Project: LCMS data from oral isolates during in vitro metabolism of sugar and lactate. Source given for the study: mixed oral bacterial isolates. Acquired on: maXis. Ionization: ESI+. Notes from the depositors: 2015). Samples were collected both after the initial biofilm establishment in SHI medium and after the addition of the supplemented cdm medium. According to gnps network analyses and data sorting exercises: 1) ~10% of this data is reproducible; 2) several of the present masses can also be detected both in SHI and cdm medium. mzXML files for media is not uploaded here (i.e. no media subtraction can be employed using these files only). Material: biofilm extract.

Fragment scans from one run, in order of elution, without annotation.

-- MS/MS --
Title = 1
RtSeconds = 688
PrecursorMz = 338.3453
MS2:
[116.055, 154]
[137.095, 120]
[172.114, 999]
[173.125, 264]
[294.250, 129]
[297.104, 139]
[331.219, 108]
[331.654, 110]
[336.260, 135]
[336.295, 160]

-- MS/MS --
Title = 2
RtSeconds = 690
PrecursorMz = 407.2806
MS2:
[125.003, 157]
[174.111, 195]
[184.074, 290]
[264.269, 277]
[360.904, 185]
[365.263, 211]
[369.059, 193]
[372.232, 149]
[398.327, 157]
[407.275, 999]

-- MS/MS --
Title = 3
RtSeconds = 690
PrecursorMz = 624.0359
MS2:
[289.943, 30]
[393.971, 39]
[413.981, 24]
[415.972, 25]
[455.981, 46]
[475.992, 53]
[477.989, 89]
[540.006, 102]
[558.013, 59]
[622.029, 999]

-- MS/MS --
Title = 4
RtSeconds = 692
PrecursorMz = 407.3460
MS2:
[184.073, 714]
[187.107, 131]
[195.099, 122]
[202.073, 136]
[321.748, 149]
[379.443, 149]
[385.858, 127]
[398.334, 136]
[405.248, 122]
[407.342, 999]

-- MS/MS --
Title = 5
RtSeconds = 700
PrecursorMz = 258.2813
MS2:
[145.065, 313]
[183.000, 350]
[197.097, 462]
[201.856, 298]
[218.942, 440]
[222.986, 343]
[236.137, 455]
[239.079, 306]
[256.271, 440]
[258.278, 999]

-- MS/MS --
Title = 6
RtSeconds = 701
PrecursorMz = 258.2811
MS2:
[97.096, 204]
[172.115, 158]
[196.868, 140]
[201.158, 218]
[218.936, 150]
[258.279, 999]

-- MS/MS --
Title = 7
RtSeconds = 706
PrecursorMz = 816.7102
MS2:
[184.074, 999]
[185.075, 175]
[186.077, 89]
[270.979, 122]
[369.974, 80]
[420.325, 75]
[564.892, 72]
[654.804, 75]
[813.680, 262]
[814.674, 129]

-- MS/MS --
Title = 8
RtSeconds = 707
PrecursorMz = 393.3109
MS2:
[112.043, 61]
[125.001, 52]
[205.118, 53]
[216.062, 57]
[226.214, 235]
[227.043, 56]
[282.271, 72]
[352.350, 55]
[378.308, 53]
[393.309, 999]

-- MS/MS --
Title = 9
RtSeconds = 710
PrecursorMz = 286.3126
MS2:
[107.966, 96]
[111.080, 113]
[151.119, 78]
[157.101, 93]
[157.121, 83]
[158.967, 78]
[232.973, 81]
[263.047, 94]
[284.294, 99]
[286.310, 999]

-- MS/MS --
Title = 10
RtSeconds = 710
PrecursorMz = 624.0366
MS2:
[289.945, 53]
[290.926, 29]
[393.968, 75]
[415.971, 36]
[455.986, 58]
[475.994, 61]
[477.989, 68]
[540.005, 138]
[558.014, 40]
[622.029, 999]

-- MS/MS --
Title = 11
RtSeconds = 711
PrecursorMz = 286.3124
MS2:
[132.983, 55]
[151.117, 52]
[164.152, 51]
[185.131, 71]
[214.978, 55]
[246.178, 51]
[249.034, 61]
[262.251, 62]
[266.175, 62]
[286.311, 999]

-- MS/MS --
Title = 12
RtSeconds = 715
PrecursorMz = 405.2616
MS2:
[145.099, 57]
[166.060, 59]
[185.079, 53]
[198.958, 55]
[219.104, 72]
[233.077, 61]
[246.915, 52]
[264.266, 56]
[337.272, 999]
[338.273, 198]

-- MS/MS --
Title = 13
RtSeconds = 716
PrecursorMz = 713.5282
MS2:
[184.075, 88]
[329.256, 72]
[337.275, 88]
[339.218, 62]
[381.231, 208]
[382.232, 88]
[399.241, 999]
[400.245, 229]
[401.245, 90]
[417.250, 417]

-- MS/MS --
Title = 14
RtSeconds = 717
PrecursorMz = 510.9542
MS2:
[310.310, 161]
[328.320, 166]
[336.254, 266]
[347.293, 636]
[347.796, 419]
[354.267, 169]
[356.301, 337]
[366.267, 372]
[384.278, 233]
[510.950, 999]

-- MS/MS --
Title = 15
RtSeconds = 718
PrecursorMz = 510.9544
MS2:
[310.306, 283]
[328.322, 211]
[336.259, 168]
[347.295, 532]
[347.795, 237]
[356.298, 151]
[356.802, 156]
[366.268, 407]
[384.276, 151]
[510.950, 999]

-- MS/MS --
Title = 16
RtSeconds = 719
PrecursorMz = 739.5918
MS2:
[366.267, 807]
[367.269, 290]
[384.277, 668]
[385.274, 321]
[409.255, 182]
[410.260, 238]
[412.274, 999]
[413.271, 228]
[693.588, 254]
[739.588, 699]

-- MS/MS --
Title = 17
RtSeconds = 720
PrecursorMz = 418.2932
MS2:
[150.128, 45]
[200.149, 53]
[240.049, 43]
[259.172, 52]
[338.283, 51]
[350.303, 999]
[351.307, 227]
[352.305, 115]
[358.240, 46]
[366.270, 48]

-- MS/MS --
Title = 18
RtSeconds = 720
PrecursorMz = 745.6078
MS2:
[184.074, 134]
[350.301, 999]
[351.306, 337]
[352.308, 76]
[362.919, 50]
[373.904, 49]
[417.275, 181]
[418.289, 128]
[419.293, 122]
[422.306, 50]

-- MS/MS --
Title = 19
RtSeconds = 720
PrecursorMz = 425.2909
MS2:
[202.025, 109]
[204.082, 90]
[256.173, 88]
[275.185, 129]
[350.302, 317]
[358.266, 88]
[423.278, 90]
[423.366, 122]
[423.784, 112]
[425.285, 999]

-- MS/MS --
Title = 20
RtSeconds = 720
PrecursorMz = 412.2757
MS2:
[335.365, 173]
[336.259, 176]
[351.304, 402]
[352.260, 186]
[354.269, 289]
[355.283, 186]
[366.266, 188]
[370.125, 218]
[372.279, 238]
[412.273, 999]

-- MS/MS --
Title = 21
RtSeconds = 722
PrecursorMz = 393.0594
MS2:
[116.053, 207]
[147.158, 76]
[172.115, 999]
[174.119, 76]
[188.968, 189]
[204.086, 159]
[247.936, 94]
[350.307, 154]
[377.275, 76]
[393.054, 608]

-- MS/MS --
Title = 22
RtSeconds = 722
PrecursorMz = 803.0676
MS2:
[116.052, 201]
[172.116, 947]
[173.116, 110]
[432.995, 999]
[433.997, 195]
[434.993, 511]
[435.997, 99]
[471.102, 201]
[472.107, 57]
[473.101, 107]

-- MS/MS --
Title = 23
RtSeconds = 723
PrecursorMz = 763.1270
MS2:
[116.053, 120]
[172.115, 286]
[173.117, 37]
[184.073, 46]
[188.967, 23]
[204.089, 62]
[393.056, 999]
[394.057, 216]
[395.052, 208]

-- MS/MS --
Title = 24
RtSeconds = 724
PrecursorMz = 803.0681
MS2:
[116.053, 168]
[172.115, 648]
[173.118, 83]
[432.996, 999]
[433.997, 136]
[434.992, 465]
[435.995, 85]
[436.989, 58]
[471.105, 248]
[473.100, 145]

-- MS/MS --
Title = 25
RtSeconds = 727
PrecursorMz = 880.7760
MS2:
[158.969, 97]
[270.968, 96]
[350.303, 999]
[351.305, 130]
[525.466, 110]
[553.253, 494]
[553.455, 525]
[554.260, 272]
[554.464, 462]
[555.263, 282]

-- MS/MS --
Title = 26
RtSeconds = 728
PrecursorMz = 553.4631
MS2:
[284.282, 127]
[376.889, 112]
[384.222, 112]
[393.199, 130]
[447.277, 114]
[506.198, 105]
[551.310, 123]
[551.362, 136]
[551.632, 134]
[553.457, 999]

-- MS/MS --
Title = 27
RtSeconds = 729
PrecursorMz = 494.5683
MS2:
[120.088, 90]
[136.112, 188]
[184.946, 92]
[216.944, 105]
[242.287, 160]
[270.972, 100]
[288.931, 88]
[328.227, 98]
[451.280, 88]
[494.562, 999]

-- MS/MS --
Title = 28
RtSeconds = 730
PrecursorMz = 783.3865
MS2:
[116.053, 127]
[156.136, 292]
[172.112, 260]
[184.074, 999]
[383.208, 143]
[423.155, 606]
[423.284, 171]
[424.155, 156]
[425.155, 211]
[783.376, 595]

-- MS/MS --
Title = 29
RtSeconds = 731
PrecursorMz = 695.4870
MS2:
[116.054, 123]
[172.115, 735]
[173.119, 93]
[333.167, 93]
[335.259, 314]
[383.214, 999]
[384.215, 160]
[385.213, 166]
[692.488, 113]
[693.498, 108]

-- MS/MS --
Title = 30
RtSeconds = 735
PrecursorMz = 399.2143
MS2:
[156.139, 58]
[172.115, 76]
[329.241, 54]
[350.996, 37]
[359.982, 37]
[369.002, 45]
[377.994, 39]
[379.788, 36]
[396.767, 40]
[399.210, 999]

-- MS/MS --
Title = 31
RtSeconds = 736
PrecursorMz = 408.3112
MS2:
[164.104, 163]
[178.119, 189]
[206.151, 152]
[221.174, 690]
[222.179, 139]
[236.158, 271]
[250.177, 999]
[251.179, 214]
[266.171, 283]
[406.289, 376]

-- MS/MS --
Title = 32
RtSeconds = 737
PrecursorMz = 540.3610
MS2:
[132.988, 177]
[187.142, 141]
[256.257, 125]
[270.992, 211]
[358.873, 136]
[501.382, 141]
[508.273, 141]
[537.508, 127]
[537.569, 286]
[540.353, 999]

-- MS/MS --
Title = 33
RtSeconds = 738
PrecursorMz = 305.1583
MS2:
[168.004, 87]
[219.139, 110]
[232.023, 75]
[259.025, 133]
[288.234, 60]
[303.140, 95]
[303.199, 81]
[305.157, 999]

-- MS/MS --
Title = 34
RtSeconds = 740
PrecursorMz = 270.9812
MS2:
[119.093, 697]
[129.989, 986]
[137.132, 999]
[150.138, 723]
[195.096, 645]
[195.132, 894]
[201.158, 855]
[215.186, 868]
[228.223, 842]
[229.192, 842]

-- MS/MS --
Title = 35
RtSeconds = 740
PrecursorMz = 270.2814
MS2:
[119.080, 55]
[135.004, 61]
[149.130, 44]
[187.145, 68]
[191.180, 65]
[197.153, 88]
[202.994, 72]
[251.123, 85]
[254.246, 48]
[270.279, 999]

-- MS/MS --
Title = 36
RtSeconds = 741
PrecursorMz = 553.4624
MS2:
[252.271, 166]
[264.264, 342]
[265.273, 166]
[301.207, 701]
[413.346, 174]
[513.414, 164]
[536.496, 216]
[551.362, 178]
[551.632, 180]
[553.460, 999]

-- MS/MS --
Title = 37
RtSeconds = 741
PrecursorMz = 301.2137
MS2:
[109.107, 85]
[222.187, 89]
[240.243, 102]
[241.028, 69]
[257.243, 113]
[258.249, 325]
[282.277, 75]
[283.246, 72]
[285.222, 89]
[301.212, 999]

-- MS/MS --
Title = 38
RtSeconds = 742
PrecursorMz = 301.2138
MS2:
[103.076, 63]
[160.106, 78]
[239.235, 86]
[240.241, 66]
[241.250, 62]
[243.087, 85]
[257.254, 63]
[258.251, 235]
[276.261, 128]
[301.210, 999]

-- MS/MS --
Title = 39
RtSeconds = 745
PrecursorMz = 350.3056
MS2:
[124.994, 82]
[184.070, 123]
[289.259, 110]
[302.237, 78]
[307.264, 78]
[309.216, 91]
[311.355, 81]
[319.698, 81]
[348.288, 145]
[350.302, 999]

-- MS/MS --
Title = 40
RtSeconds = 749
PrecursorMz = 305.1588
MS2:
[149.096, 109]
[196.006, 90]
[216.891, 59]
[221.920, 53]
[246.081, 102]
[295.227, 107]
[301.967, 40]
[303.321, 121]
[305.157, 999]

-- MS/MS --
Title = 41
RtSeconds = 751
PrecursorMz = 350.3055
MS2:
[184.075, 264]
[217.079, 85]
[264.270, 203]
[287.155, 93]
[311.237, 118]
[329.249, 90]
[339.210, 102]
[343.295, 94]
[348.291, 85]
[350.304, 999]

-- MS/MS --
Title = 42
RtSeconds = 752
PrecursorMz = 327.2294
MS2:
[95.085, 75]
[153.127, 95]
[168.152, 68]
[195.168, 66]
[261.127, 66]
[266.262, 130]
[283.943, 66]
[286.310, 118]
[310.268, 81]
[327.226, 999]

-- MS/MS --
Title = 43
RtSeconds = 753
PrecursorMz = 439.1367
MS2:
[131.081, 165]
[172.117, 322]
[270.275, 141]
[270.317, 141]
[310.310, 999]
[399.730, 152]
[437.233, 163]
[437.339, 247]
[437.391, 196]
[439.135, 757]

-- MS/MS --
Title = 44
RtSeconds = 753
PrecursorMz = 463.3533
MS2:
[109.100, 72]
[125.001, 72]
[132.990, 96]
[203.034, 90]
[382.179, 96]
[415.293, 76]
[422.772, 86]
[445.309, 78]
[461.283, 100]
[463.350, 999]

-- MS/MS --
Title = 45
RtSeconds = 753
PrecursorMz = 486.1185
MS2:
[140.141, 139]
[152.147, 143]
[172.118, 178]
[178.973, 161]
[258.122, 201]
[287.154, 302]
[319.129, 999]
[320.131, 190]
[321.132, 143]
[444.126, 140]

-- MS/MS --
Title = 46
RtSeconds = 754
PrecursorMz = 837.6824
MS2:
[146.981, 279]
[172.118, 241]
[184.074, 999]
[226.953, 204]
[399.199, 212]
[463.348, 864]
[651.606, 310]
[652.596, 214]
[835.663, 587]
[837.676, 789]

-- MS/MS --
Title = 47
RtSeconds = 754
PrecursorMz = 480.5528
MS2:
[116.053, 115]
[172.115, 78]
[204.087, 52]
[285.029, 60]
[287.029, 59]
[439.132, 999]
[440.132, 206]
[441.131, 497]
[442.130, 122]
[480.547, 172]

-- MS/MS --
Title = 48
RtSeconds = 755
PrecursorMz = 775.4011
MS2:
[116.054, 106]
[117.056, 83]
[172.115, 696]
[172.160, 54]
[173.119, 72]
[184.074, 244]
[185.076, 72]
[399.193, 999]
[400.195, 339]
[401.188, 214]

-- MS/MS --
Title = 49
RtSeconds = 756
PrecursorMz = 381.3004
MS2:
[124.998, 44]
[172.110, 44]
[185.079, 43]
[264.261, 83]
[320.799, 42]
[331.168, 50]
[340.174, 44]
[342.281, 46]
[372.289, 45]
[381.297, 999]

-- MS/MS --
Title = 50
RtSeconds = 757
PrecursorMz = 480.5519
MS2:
[116.054, 117]
[172.119, 77]
[287.023, 85]
[295.028, 77]
[439.132, 999]
[440.139, 326]
[441.131, 777]
[442.135, 120]
[478.340, 86]
[480.548, 368]

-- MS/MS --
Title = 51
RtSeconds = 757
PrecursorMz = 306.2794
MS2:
[167.994, 42]
[206.082, 39]
[276.176, 42]
[306.276, 999]

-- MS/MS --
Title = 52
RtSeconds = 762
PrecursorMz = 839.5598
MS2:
[116.055, 157]
[172.114, 216]
[184.074, 354]
[415.187, 999]
[416.189, 217]
[417.180, 101]
[447.355, 898]
[448.359, 511]
[835.655, 106]
[837.678, 94]

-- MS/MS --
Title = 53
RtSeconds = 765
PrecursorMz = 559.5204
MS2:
[134.098, 175]
[242.925, 165]
[260.950, 181]
[301.196, 172]
[345.943, 240]
[516.435, 175]
[517.362, 265]
[539.009, 178]
[556.334, 181]
[559.515, 999]

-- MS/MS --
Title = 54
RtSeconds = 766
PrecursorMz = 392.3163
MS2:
[109.098, 125]
[158.969, 116]
[162.951, 129]
[181.099, 116]
[184.073, 363]
[236.164, 154]
[362.262, 139]
[371.755, 139]
[390.300, 118]
[392.312, 999]

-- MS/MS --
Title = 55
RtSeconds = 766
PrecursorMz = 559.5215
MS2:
[182.037, 127]
[183.121, 123]
[201.966, 129]
[420.884, 176]
[538.667, 145]
[539.005, 141]
[539.679, 129]
[556.348, 133]
[557.645, 129]
[559.514, 999]

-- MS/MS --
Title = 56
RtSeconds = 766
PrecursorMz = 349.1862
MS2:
[97.102, 130]
[124.994, 225]
[150.137, 114]
[184.072, 999]
[264.268, 450]
[265.272, 219]
[310.184, 112]
[336.784, 114]
[343.285, 138]
[349.181, 555]

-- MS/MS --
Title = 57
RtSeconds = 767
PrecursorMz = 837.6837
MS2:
[184.073, 999]
[185.079, 195]
[226.951, 193]
[566.882, 227]
[652.596, 257]
[833.689, 166]
[834.657, 297]
[835.561, 266]
[835.659, 581]
[837.680, 590]

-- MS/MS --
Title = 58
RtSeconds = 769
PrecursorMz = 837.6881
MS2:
[146.983, 283]
[184.073, 999]
[651.588, 253]
[653.599, 249]
[654.624, 381]
[666.483, 230]
[725.558, 319]
[833.659, 210]
[834.673, 253]
[835.656, 324]

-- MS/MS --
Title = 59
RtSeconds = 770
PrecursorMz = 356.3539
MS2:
[145.099, 70]
[167.992, 76]
[184.073, 110]
[186.077, 134]
[257.282, 108]
[331.303, 97]
[338.342, 131]
[339.329, 172]
[340.336, 129]
[356.350, 999]

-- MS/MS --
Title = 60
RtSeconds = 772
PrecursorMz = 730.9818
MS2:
[184.072, 88]
[378.334, 999]
[379.335, 109]
[544.497, 50]
[589.556, 56]
[591.569, 171]
[592.563, 117]
[660.589, 46]
[727.559, 83]
[728.562, 85]

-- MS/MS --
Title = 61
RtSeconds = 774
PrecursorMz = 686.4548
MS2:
[150.127, 83]
[184.069, 102]
[217.108, 81]
[218.915, 87]
[226.954, 75]
[275.935, 89]
[314.994, 72]
[675.446, 75]
[683.830, 82]
[686.451, 999]

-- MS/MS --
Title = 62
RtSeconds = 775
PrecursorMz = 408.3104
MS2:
[116.053, 134]
[128.144, 49]
[172.116, 999]
[173.119, 135]
[184.075, 63]
[204.087, 293]
[206.087, 48]
[264.270, 90]
[280.033, 36]
[408.308, 232]

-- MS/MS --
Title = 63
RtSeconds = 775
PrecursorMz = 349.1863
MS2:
[124.998, 147]
[129.991, 138]
[184.072, 829]
[256.268, 199]
[264.268, 668]
[343.287, 167]
[343.788, 141]
[347.162, 132]
[347.347, 204]
[349.183, 999]

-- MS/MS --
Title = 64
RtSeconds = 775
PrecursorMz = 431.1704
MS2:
[116.052, 83]
[172.115, 281]
[173.119, 31]
[226.953, 90]
[227.077, 966]
[228.080, 145]
[229.072, 84]
[230.074, 45]
[245.089, 151]
[431.166, 999]

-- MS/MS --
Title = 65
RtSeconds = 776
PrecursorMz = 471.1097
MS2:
[116.053, 204]
[116.074, 114]
[123.114, 119]
[172.116, 646]
[227.073, 151]
[265.970, 105]
[431.163, 999]
[433.167, 166]
[467.467, 109]
[471.106, 984]

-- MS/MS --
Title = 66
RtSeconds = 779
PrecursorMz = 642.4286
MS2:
[153.011, 71]
[252.272, 118]
[270.977, 101]
[283.286, 91]
[310.308, 78]
[312.325, 79]
[337.178, 74]
[471.107, 144]
[640.396, 168]
[642.432, 999]

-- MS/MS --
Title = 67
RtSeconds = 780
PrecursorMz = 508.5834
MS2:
[172.999, 104]
[184.079, 96]
[198.146, 97]
[218.924, 103]
[471.092, 154]
[505.443, 105]
[506.230, 734]
[506.459, 216]
[506.578, 93]
[508.578, 999]

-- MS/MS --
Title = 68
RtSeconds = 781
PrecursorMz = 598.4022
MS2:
[137.135, 39]
[150.127, 36]
[264.261, 36]
[266.167, 41]
[297.276, 70]
[464.919, 52]
[507.279, 54]
[511.376, 51]
[595.331, 51]
[598.396, 999]

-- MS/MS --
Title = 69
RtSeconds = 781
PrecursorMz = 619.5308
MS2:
[331.957, 91]
[352.946, 83]
[393.975, 229]
[413.970, 100]
[415.974, 95]
[475.985, 120]
[540.008, 365]
[558.011, 195]
[617.300, 149]
[619.528, 999]

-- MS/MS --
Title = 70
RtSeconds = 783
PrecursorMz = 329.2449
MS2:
[115.963, 60]
[135.112, 57]
[268.271, 52]
[269.134, 56]
[286.283, 117]
[288.279, 73]
[301.138, 60]
[304.297, 58]
[305.286, 71]
[329.243, 999]

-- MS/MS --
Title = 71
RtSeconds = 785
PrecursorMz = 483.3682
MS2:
[226.211, 160]
[282.276, 109]
[421.431, 105]
[439.306, 79]
[480.553, 208]
[481.326, 99]
[481.357, 124]
[481.451, 79]
[481.555, 211]
[483.365, 999]

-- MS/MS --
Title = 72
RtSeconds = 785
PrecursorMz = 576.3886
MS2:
[136.116, 295]
[173.117, 172]
[174.137, 169]
[537.304, 457]
[538.405, 204]
[573.433, 177]
[573.508, 218]
[574.446, 239]
[574.536, 220]
[576.385, 999]

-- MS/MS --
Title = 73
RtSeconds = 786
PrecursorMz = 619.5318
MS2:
[150.133, 46]
[323.253, 124]
[351.959, 34]
[475.997, 36]
[477.994, 46]
[540.008, 103]
[558.018, 75]
[616.567, 34]
[617.510, 79]
[619.525, 999]

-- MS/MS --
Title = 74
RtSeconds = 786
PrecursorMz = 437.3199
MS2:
[123.123, 87]
[203.175, 77]
[301.222, 69]
[310.310, 265]
[311.310, 83]
[361.312, 68]
[380.292, 69]
[421.345, 69]
[422.339, 88]
[437.318, 999]

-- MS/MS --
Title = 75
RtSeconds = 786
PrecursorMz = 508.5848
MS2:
[116.055, 133]
[172.114, 577]
[173.120, 190]
[174.110, 218]
[175.110, 82]
[506.070, 84]
[506.361, 78]
[506.455, 92]
[507.072, 82]
[508.580, 999]

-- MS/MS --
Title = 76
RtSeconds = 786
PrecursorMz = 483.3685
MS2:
[116.053, 367]
[148.125, 115]
[172.115, 380]
[186.129, 259]
[393.349, 120]
[464.412, 189]
[480.361, 183]
[480.552, 298]
[481.553, 367]
[483.368, 999]

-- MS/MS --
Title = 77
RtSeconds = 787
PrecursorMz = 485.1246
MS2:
[116.052, 160]
[142.158, 80]
[150.130, 182]
[172.115, 312]
[173.120, 68]
[186.130, 114]
[226.218, 73]
[226.950, 78]
[483.363, 245]
[485.120, 999]

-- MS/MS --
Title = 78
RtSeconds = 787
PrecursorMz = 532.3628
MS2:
[132.988, 63]
[172.118, 65]
[329.242, 67]
[491.320, 95]
[507.941, 65]
[511.761, 73]
[529.547, 77]
[530.424, 86]
[530.488, 86]
[532.359, 999]

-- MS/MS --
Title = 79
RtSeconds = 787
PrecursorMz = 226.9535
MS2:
[90.977, 644]
[114.087, 657]
[143.955, 749]
[162.010, 631]
[181.088, 775]
[184.103, 999]
[184.203, 841]
[208.161, 762]
[211.121, 683]
[212.125, 657]

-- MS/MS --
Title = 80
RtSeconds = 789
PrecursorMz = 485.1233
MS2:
[116.052, 230]
[150.125, 131]
[186.129, 143]
[284.268, 141]
[322.938, 133]
[482.309, 156]
[482.470, 148]
[482.546, 171]
[483.360, 274]
[485.121, 999]

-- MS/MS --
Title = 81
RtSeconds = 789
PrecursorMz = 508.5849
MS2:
[150.128, 66]
[173.120, 46]
[256.306, 44]
[282.274, 55]
[487.342, 47]
[492.549, 49]
[505.443, 94]
[506.453, 75]
[506.561, 44]
[508.580, 999]

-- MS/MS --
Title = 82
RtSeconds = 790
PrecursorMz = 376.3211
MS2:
[134.997, 144]
[167.987, 120]
[199.117, 83]
[220.860, 120]
[226.953, 81]
[239.162, 99]
[241.912, 97]
[242.922, 101]
[374.381, 109]
[376.319, 999]

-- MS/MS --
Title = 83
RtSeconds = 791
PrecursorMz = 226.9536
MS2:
[158.962, 772]
[183.095, 607]
[184.200, 569]
[186.952, 455]
[197.103, 670]
[208.116, 556]
[209.168, 506]
[209.211, 670]
[225.140, 999]

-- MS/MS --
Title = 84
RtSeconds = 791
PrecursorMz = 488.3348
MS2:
[226.953, 221]
[254.951, 129]
[265.965, 190]
[351.705, 121]
[417.376, 110]
[445.310, 127]
[447.364, 127]
[486.267, 109]
[486.410, 206]
[488.331, 999]

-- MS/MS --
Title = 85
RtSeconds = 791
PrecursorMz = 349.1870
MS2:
[127.146, 88]
[184.074, 197]
[213.034, 99]
[217.196, 126]
[308.268, 122]
[325.040, 80]
[331.683, 86]
[343.280, 110]
[347.203, 68]
[349.182, 999]

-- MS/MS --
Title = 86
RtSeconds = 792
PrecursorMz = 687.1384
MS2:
[150.128, 363]
[184.073, 194]
[323.255, 389]
[618.528, 235]
[619.529, 469]
[620.519, 242]
[665.029, 203]
[685.123, 197]
[685.435, 999]
[687.130, 745]

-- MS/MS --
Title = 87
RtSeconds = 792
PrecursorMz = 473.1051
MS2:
[116.052, 170]
[172.114, 674]
[195.990, 145]
[200.951, 230]
[270.979, 300]
[310.303, 170]
[470.470, 176]
[471.105, 782]
[471.214, 200]
[473.103, 999]

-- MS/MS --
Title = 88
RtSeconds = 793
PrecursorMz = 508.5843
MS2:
[173.117, 38]
[190.086, 41]
[239.969, 38]
[347.188, 36]
[437.270, 41]
[438.261, 39]
[477.825, 37]
[506.463, 101]
[506.562, 38]
[508.580, 999]

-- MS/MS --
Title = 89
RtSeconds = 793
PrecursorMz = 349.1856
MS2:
[147.001, 72]
[152.070, 120]
[164.150, 72]
[165.164, 90]
[167.997, 88]
[184.070, 159]
[192.177, 79]
[278.965, 84]
[312.333, 77]
[349.184, 999]

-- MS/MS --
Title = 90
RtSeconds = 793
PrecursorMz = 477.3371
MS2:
[184.884, 85]
[217.102, 98]
[270.980, 256]
[343.191, 85]
[437.266, 688]
[438.270, 233]
[440.881, 85]
[475.325, 460]
[475.399, 158]
[477.335, 999]

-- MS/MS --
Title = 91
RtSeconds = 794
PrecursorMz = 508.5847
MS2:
[135.006, 39]
[172.114, 42]
[256.302, 43]
[379.225, 47]
[442.315, 41]
[467.328, 40]
[492.565, 66]
[505.465, 70]
[506.470, 53]
[508.580, 999]

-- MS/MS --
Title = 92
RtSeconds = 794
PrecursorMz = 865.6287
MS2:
[146.981, 131]
[362.918, 157]
[393.296, 471]
[394.295, 198]
[491.313, 156]
[494.566, 678]
[495.298, 999]
[496.297, 301]
[497.296, 254]
[865.616, 996]

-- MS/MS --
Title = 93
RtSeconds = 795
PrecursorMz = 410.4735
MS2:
[184.072, 73]
[186.219, 126]
[189.015, 59]
[272.987, 73]
[301.135, 107]
[319.147, 58]
[344.205, 61]
[362.183, 54]
[408.350, 88]
[410.470, 999]

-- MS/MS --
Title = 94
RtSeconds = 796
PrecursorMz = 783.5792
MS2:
[146.981, 48]
[184.074, 53]
[281.174, 31]
[301.139, 86]
[393.298, 999]
[394.300, 281]
[395.303, 37]
[413.265, 457]
[414.270, 145]
[781.606, 39]

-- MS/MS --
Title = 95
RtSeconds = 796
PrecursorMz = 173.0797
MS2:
[134.099, 77]
[135.101, 43]
[144.079, 85]
[145.070, 82]
[147.088, 105]
[159.096, 82]
[160.091, 70]
[171.143, 68]
[173.079, 999]

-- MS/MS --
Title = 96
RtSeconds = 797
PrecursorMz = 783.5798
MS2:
[146.982, 300]
[150.128, 251]
[184.074, 999]
[393.294, 519]
[394.299, 248]
[413.264, 184]
[579.531, 154]
[779.521, 128]
[779.565, 151]
[781.614, 201]

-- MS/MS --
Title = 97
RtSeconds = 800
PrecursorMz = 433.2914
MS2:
[150.036, 176]
[158.963, 206]
[177.050, 416]
[195.058, 838]
[196.061, 277]
[226.950, 735]
[283.263, 208]
[393.288, 199]
[431.362, 304]
[433.293, 999]

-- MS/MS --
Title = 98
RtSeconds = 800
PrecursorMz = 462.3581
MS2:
[123.044, 178]
[135.099, 164]
[147.091, 170]
[150.127, 937]
[202.068, 167]
[258.120, 175]
[270.321, 170]
[459.499, 164]
[460.398, 207]
[462.353, 999]

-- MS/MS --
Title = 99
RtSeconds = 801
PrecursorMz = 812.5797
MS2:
[135.106, 26]
[150.128, 999]
[151.131, 119]
[184.074, 101]

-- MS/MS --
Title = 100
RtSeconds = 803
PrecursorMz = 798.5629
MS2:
[135.004, 44]
[136.112, 999]
[137.115, 141]
[138.119, 34]
[150.127, 74]
[184.076, 134]
[226.949, 41]
[256.967, 34]
[263.907, 38]
[796.578, 44]
